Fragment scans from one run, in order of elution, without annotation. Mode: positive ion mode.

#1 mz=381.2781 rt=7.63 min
Peak m/z | int
152.0572 | 87
173.1236 | 75
174.0724 | 35
175.0836 | 95
204.0220 | 68
225.0599 | 60
233.0715 | 166
234.0709 | 61
234.8931 | 82
240.1163 | 105
251.0793 | 77
255.1714 | 64
269.0684 | 21
309.2793 | 70
323.2525 | 15
334.1989 | 55
370.8828 | 85
371.1326 | 98
378.9041 | 56
379.1940 | 74
379.3009 | 114
381.2766 | 1000

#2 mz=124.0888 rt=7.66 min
Peak m/z | int
107.0036 | 42
124.0879 | 1000

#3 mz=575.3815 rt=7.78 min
Peak m/z | int
97.1001 | 37
121.1017 | 30
123.1144 | 25
176.0322 | 34
177.1117 | 26
217.1257 | 29
239.1245 | 25
244.0035 | 28
291.1490 | 31
297.2899 | 23
298.1821 | 46
309.2754 | 46
311.2932 | 37
333.9069 | 29
337.3111 | 35
339.2249 | 40
347.1328 | 21
372.1743 | 22
386.2507 | 58
409.8631 | 27
427.2411 | 26
460.8185 | 21
466.3260 | 54
474.8826 | 23
482.2513 | 23
482.8001 | 21
501.3606 | 47
541.4310 | 36
559.2410 | 27
560.3007 | 27
569.3461 | 48
572.3615 | 48
573.4309 | 424
575.3737 | 1000

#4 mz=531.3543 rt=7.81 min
Peak m/z | int
83.0851 | 68
89.0630 | 48
161.0970 | 36
176.0887 | 31
262.9166 | 33
262.9411 | 45
289.9194 | 45
293.1785 | 26
311.2902 | 25
321.9005 | 26
349.1893 | 25
370.2669 | 33
395.2272 | 30
414.0225 | 24
430.1891 | 23
459.8215 | 25
473.8065 | 36
480.5107 | 23
488.3347 | 23
495.7912 | 38
498.5014 | 62
506.8178 | 31
520.8569 | 43
525.2893 | 62
528.3379 | 58
529.3589 | 23
529.4088 | 300
531.3494 | 1000

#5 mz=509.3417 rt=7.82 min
Peak m/z | int
95.0905 | 19
111.1163 | 26
133.0909 | 30
173.1354 | 24
177.1138 | 56
207.0538 | 28
243.1232 | 31
297.2785 | 64
297.9171 | 20
299.2981 | 24
305.1565 | 30
339.3162 | 20
353.2180 | 20
373.7213 | 19
374.2119 | 20
375.1945 | 18
376.2015 | 17
381.8699 | 24
384.3693 | 33
385.2505 | 44
433.9420 | 18
451.3575 | 37
459.2752 | 22
461.2803 | 19
484.2705 | 21
491.3817 | 20
498.3381 | 19
498.9966 | 24
506.3474 | 27
506.8371 | 47
507.3239 | 24
507.8333 | 21
509.3400 | 1000

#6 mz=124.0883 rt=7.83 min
Peak m/z | int
107.0620 | 93
124.0885 | 1000

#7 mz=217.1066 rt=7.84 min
Peak m/z | int
80.9508 | 120
194.0778 | 129
200.9243 | 254
217.1057 | 1000

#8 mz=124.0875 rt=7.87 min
Peak m/z | int
123.0946 | 330
124.0373 | 123
124.0877 | 1000
124.3302 | 11

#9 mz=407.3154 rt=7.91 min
Peak m/z | int
170.8240 | 40
187.9090 | 145
212.9108 | 66
231.2088 | 133
232.9396 | 278
300.3020 | 179
314.3763 | 22
331.2454 | 131
352.8703 | 66
361.8351 | 119
361.8659 | 163
365.2466 | 135
367.1853 | 103
368.8708 | 89
380.8853 | 117
407.3127 | 1000

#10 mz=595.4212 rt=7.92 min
Peak m/z | int
145.0807 | 178
161.1184 | 154
187.0312 | 160
255.2246 | 187
265.1676 | 191
311.2996 | 211
313.3215 | 136
337.3052 | 112
338.3125 | 182
363.2188 | 152
365.8669 | 81
371.9036 | 48
381.2918 | 141
450.8241 | 77
485.7791 | 134
522.9857 | 48
550.3702 | 88
578.5151 | 136
579.7028 | 88
590.9952 | 37
591.8953 | 48
593.0453 | 134
593.4537 | 134
595.4188 | 1000

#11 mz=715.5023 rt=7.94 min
Peak m/z | int
88.0501 | 52
149.0966 | 43
214.2219 | 39
221.1307 | 52
236.1667 | 38
247.2492 | 30
303.0638 | 39
312.0204 | 41
491.2436 | 33
518.7991 | 28
540.4090 | 36
547.4523 | 39
558.7498 | 37
576.8235 | 38
579.3343 | 37
607.3579 | 40
623.7247 | 17
633.7222 | 27
634.6351 | 20
637.3223 | 30
644.1124 | 42
651.6643 | 23
658.7217 | 19
662.9194 | 45
667.5127 | 40
679.6909 | 33
698.6881 | 22
712.8308 | 29
715.4930 | 1000

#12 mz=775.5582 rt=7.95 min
Peak m/z | int
89.0593 | 8
133.0801 | 11
174.0258 | 12
207.0642 | 9
215.0627 | 8
227.1346 | 9
256.1025 | 6
268.2330 | 16
311.2580 | 10
375.2007 | 13
402.2628 | 12
415.3360 | 10
422.3254 | 6
448.3538 | 7
463.7693 | 15
475.9109 | 5
482.7838 | 8
552.7551 | 8
558.2769 | 7
579.3269 | 6
597.2011 | 8
646.7230 | 7
701.5124 | 8
740.7123 | 7
741.6807 | 7
748.2507 | 6
758.5317 | 9
769.7139 | 10
771.5859 | 6
772.5135 | 11
772.6348 | 7
773.3489 | 6
775.5513 | 1000

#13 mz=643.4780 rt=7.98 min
Peak m/z | int
139.1592 | 8
175.1274 | 9
176.0202 | 10
177.1041 | 8
215.1241 | 12
237.2333 | 6
276.8348 | 8
338.3129 | 6
384.1795 | 6
387.7794 | 5
395.3181 | 5
436.3611 | 7
608.7504 | 5
623.5051 | 5
638.7967 | 7
640.4095 | 7
640.9030 | 14
640.9555 | 6
641.4349 | 7
641.5353 | 9
641.8895 | 7
643.4739 | 1000

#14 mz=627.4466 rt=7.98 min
Peak m/z | int
158.9861 | 22
277.0888 | 20
283.2640 | 26
337.7006 | 14
391.3261 | 20
404.8099 | 14
411.3270 | 38
433.8477 | 29
437.6887 | 13
440.7895 | 21
459.5545 | 35
474.7914 | 44
482.8377 | 33
489.8517 | 36
495.3198 | 39
495.3818 | 30
495.7922 | 27
546.4179 | 33
552.7462 | 31
563.2618 | 20
571.3770 | 32
584.8594 | 25
596.8901 | 22
605.3015 | 38
624.4218 | 34
625.5085 | 21
627.4421 | 1000

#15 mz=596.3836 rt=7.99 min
Peak m/z | int
95.0893 | 154
97.0781 | 62
131.0662 | 107
155.1067 | 81
278.2127 | 98
306.8171 | 72
311.3290 | 112
324.1881 | 91
327.1970 | 88
337.3146 | 268
359.7409 | 73
377.3044 | 52
404.3045 | 108
411.7851 | 101
413.3361 | 130
495.3310 | 87
542.7371 | 52
543.3441 | 90
572.9868 | 105
576.7640 | 74
578.4650 | 128
593.3784 | 80
593.4548 | 62
593.9100 | 102
594.4896 | 72
594.5113 | 60
596.3842 | 1000

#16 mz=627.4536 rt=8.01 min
Peak m/z | int
97.9858 | 1000
143.0993 | 316
199.0957 | 496
221.1511 | 863
255.2337 | 367
284.8740 | 513
293.2279 | 427
316.8133 | 171
332.8094 | 505
337.1232 | 180
419.2336 | 761
428.8297 | 804
455.5025 | 239
512.3057 | 744
530.7122 | 564
560.7632 | 299
569.3145 | 821
593.7277 | 581
618.3664 | 333
622.1688 | 145
624.4591 | 718

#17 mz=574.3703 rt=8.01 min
Peak m/z | int
84.0592 | 229
175.0344 | 193
184.0750 | 245
197.1109 | 206
251.2207 | 174
257.2533 | 164
259.0925 | 303
261.1051 | 211
271.1650 | 187
283.1753 | 319
304.8539 | 229
304.9793 | 129
327.1949 | 166
383.2169 | 185
383.3578 | 248
399.8333 | 179
419.2258 | 132
444.2642 | 290
471.3153 | 90
520.3605 | 137
531.5320 | 224
536.9719 | 103
540.5040 | 261
551.0335 | 232
555.3902 | 106
558.7882 | 211
567.8749 | 153
571.4193 | 372
572.4126 | 578
574.3749 | 1000

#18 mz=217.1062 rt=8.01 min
Peak m/z | int
157.0834 | 58
200.9247 | 122
217.1052 | 1000

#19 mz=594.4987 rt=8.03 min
Peak m/z | int
117.0905 | 31
161.1177 | 154
177.1094 | 140
200.9270 | 173
226.0358 | 157
312.2918 | 58
339.3287 | 260
385.8298 | 47
415.3292 | 71
434.8085 | 127
437.2466 | 124
437.3534 | 164
460.8127 | 128
460.8516 | 83
461.8099 | 95
476.7148 | 130
525.8266 | 79
537.7886 | 138
557.8638 | 77
560.7124 | 56
577.4712 | 602
577.5526 | 88
578.4805 | 138
594.4919 | 1000

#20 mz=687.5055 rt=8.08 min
Peak m/z | int
87.0431 | 352
133.0897 | 145
134.0140 | 130
137.0988 | 155
177.1134 | 181
184.8865 | 198
191.1726 | 183
264.1801 | 191
266.1617 | 149
297.2826 | 181
312.2892 | 114
313.2010 | 177
351.3325 | 151
353.2637 | 151
367.3585 | 118
389.2509 | 155
400.8326 | 255
405.1979 | 130
428.2147 | 132
480.7401 | 143
530.4956 | 167
552.2225 | 171
556.3749 | 134
621.4277 | 108
621.7241 | 149
640.7715 | 136
653.0013 | 110
666.9567 | 106
680.0437 | 110
684.4233 | 369
684.5471 | 118
684.7811 | 163
685.4422 | 242
687.5074 | 1000

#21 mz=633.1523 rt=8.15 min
Peak m/z | int
90.0672 | 63
148.0375 | 58
177.1111 | 40
311.2954 | 47
341.3403 | 32
390.8250 | 37
473.3308 | 26
476.8131 | 37
485.2109 | 26
496.8073 | 62
517.8212 | 24
520.7810 | 39
555.0840 | 18
563.1243 | 26
576.7795 | 28
580.3376 | 22
586.7341 | 31
587.3724 | 28
595.4291 | 37
612.0223 | 36
612.7055 | 16
614.4064 | 32
629.4192 | 29
630.8811 | 40
631.3467 | 74
631.4025 | 36
631.4420 | 102
633.1509 | 1000

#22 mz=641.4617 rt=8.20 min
Peak m/z | int
119.0841 | 12
135.1122 | 11
145.1041 | 16
158.1086 | 11
284.2641 | 14
294.3667 | 18
308.2179 | 9
319.2959 | 13
331.1701 | 9
338.3174 | 10
344.2848 | 9
365.3611 | 11
405.2170 | 9
460.8071 | 8
468.8563 | 8
480.8008 | 13
507.3604 | 8
555.7540 | 9
559.7525 | 13
563.8690 | 12
579.7465 | 12
594.8273 | 7
597.4228 | 9
638.4382 | 7
639.4929 | 11
641.4594 | 1000

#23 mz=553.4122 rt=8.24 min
Peak m/z | int
81.0686 | 56
107.0855 | 63
131.0704 | 38
153.1255 | 46
222.9075 | 14
241.1071 | 60
243.1180 | 35
400.8279 | 22
402.7448 | 36
420.7935 | 38
434.7718 | 39
438.8251 | 49
458.7997 | 44
461.7997 | 35
462.7841 | 31
465.2650 | 28
469.7286 | 31
490.0731 | 33
497.2354 | 26
498.7991 | 36
504.7622 | 28
516.7706 | 41
520.5644 | 18
527.4664 | 13
527.9977 | 35
528.9503 | 53
535.4836 | 36
536.7417 | 28
537.9990 | 43
543.8754 | 27
551.0101 | 27
551.3968 | 15
553.4108 | 1000

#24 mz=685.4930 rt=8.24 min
Peak m/z | int
175.1336 | 561
194.9799 | 351
227.2505 | 676
301.1061 | 535
330.8775 | 702
342.8502 | 632
353.2802 | 447
355.2410 | 369
360.8509 | 649
431.2519 | 404
473.2966 | 711
479.4630 | 456
488.3216 | 570
549.5997 | 307
550.3453 | 737
550.7330 | 570
570.2332 | 167
577.9175 | 298
599.3773 | 789
602.6882 | 298
619.4108 | 447
623.9723 | 509
625.0024 | 720
646.1053 | 465
646.7253 | 360
676.5429 | 526
682.2925 | 632
682.4616 | 1000
683.4095 | 702
683.4846 | 772

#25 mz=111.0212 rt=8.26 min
Peak m/z | int
97.0113 | 850
99.0658 | 300
100.0180 | 1000
105.0280 | 850

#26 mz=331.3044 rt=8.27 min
Peak m/z | int
95.0196 | 439
155.1506 | 69
162.9060 | 90
187.0214 | 260
234.8469 | 80
235.2412 | 211
237.2257 | 246
258.8631 | 453
313.2809 | 194
329.1874 | 329
329.2309 | 145
331.3051 | 1000

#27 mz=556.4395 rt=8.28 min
Peak m/z | int
111.1152 | 34
147.1153 | 41
175.1351 | 34
178.1153 | 67
199.1686 | 46
205.1408 | 58
222.1877 | 45
231.2104 | 42
234.1848 | 38
260.1269 | 37
308.2250 | 85
309.2252 | 40
321.1926 | 34
334.2720 | 110
338.2361 | 41
367.3319 | 36
381.7889 | 27
384.7383 | 37
398.8319 | 37
460.8515 | 48
464.7924 | 23
475.3058 | 23
476.8244 | 36
491.8075 | 40
512.9781 | 23
516.3552 | 32
524.3271 | 30
526.7373 | 23
527.7043 | 32
531.7433 | 41
553.4141 | 187
553.7760 | 37
553.8824 | 37
554.3787 | 238
554.8747 | 154
556.4344 | 1000

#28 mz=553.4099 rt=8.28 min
Peak m/z | int
119.0837 | 235
142.0837 | 94
182.1567 | 171
184.8890 | 131
211.0079 | 184
235.1886 | 173
262.0983 | 214
290.2082 | 217
297.0922 | 117
334.2735 | 247
338.2379 | 159
355.8494 | 147
379.2383 | 196
385.1765 | 145
392.2769 | 244
423.3250 | 168
441.2881 | 88
451.3452 | 166
464.7463 | 134
473.1420 | 212
484.7545 | 122
496.8141 | 122
532.7847 | 154
535.4024 | 117
536.7943 | 226
537.0002 | 159
550.6404 | 159
551.3618 | 260
551.6357 | 124
553.4161 | 1000

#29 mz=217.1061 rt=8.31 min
Peak m/z | int
80.9475 | 77
90.9774 | 15
176.1061 | 98
217.1032 | 1000

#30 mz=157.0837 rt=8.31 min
Peak m/z | int
90.9768 | 213
102.0924 | 334
115.9580 | 280
157.0828 | 1000

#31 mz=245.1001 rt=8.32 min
Peak m/z | int
124.0815 | 174
160.1042 | 213
189.1159 | 266
245.1018 | 1000

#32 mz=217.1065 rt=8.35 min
Peak m/z | int
153.9332 | 137
159.0948 | 112
161.8597 | 29
200.9339 | 118
217.1047 | 1000

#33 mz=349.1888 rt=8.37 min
Peak m/z | int
184.8900 | 71
256.7699 | 13
270.2405 | 116
278.9063 | 30
291.9324 | 20
300.8836 | 57
302.8893 | 85
310.8899 | 121
320.9026 | 68
327.8922 | 101
349.1857 | 1000

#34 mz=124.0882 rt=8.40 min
Peak m/z | int
123.0923 | 167
124.0390 | 84
124.0864 | 1000

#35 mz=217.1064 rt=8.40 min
Peak m/z | int
144.0249 | 131
176.1124 | 112
190.0960 | 131
217.1053 | 1000

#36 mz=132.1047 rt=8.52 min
Peak m/z | int
86.0370 | 341
98.0110 | 354
132.1023 | 1000

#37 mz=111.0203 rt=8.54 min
Peak m/z | int
109.0167 | 1000

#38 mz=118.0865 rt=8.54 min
Peak m/z | int
118.0859 | 1000

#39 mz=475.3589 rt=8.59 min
Peak m/z | int
209.0428 | 727
241.1038 | 626
256.8905 | 596
288.0569 | 647
304.8263 | 798
321.8595 | 707
344.8062 | 515
353.9026 | 727
355.2033 | 556
362.8278 | 1000
439.3856 | 687
446.9604 | 535
459.8089 | 980

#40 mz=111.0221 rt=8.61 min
Peak m/z | int
98.1055 | 1000

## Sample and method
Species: Homo sapiens
Acquired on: maXis
Material: facial skin swab
Method: C18 reverse phase, ESI positive, maXis
Clinical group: healthy
Extract: ethanol-water 1:1
Dataset: Shiseido skin samples
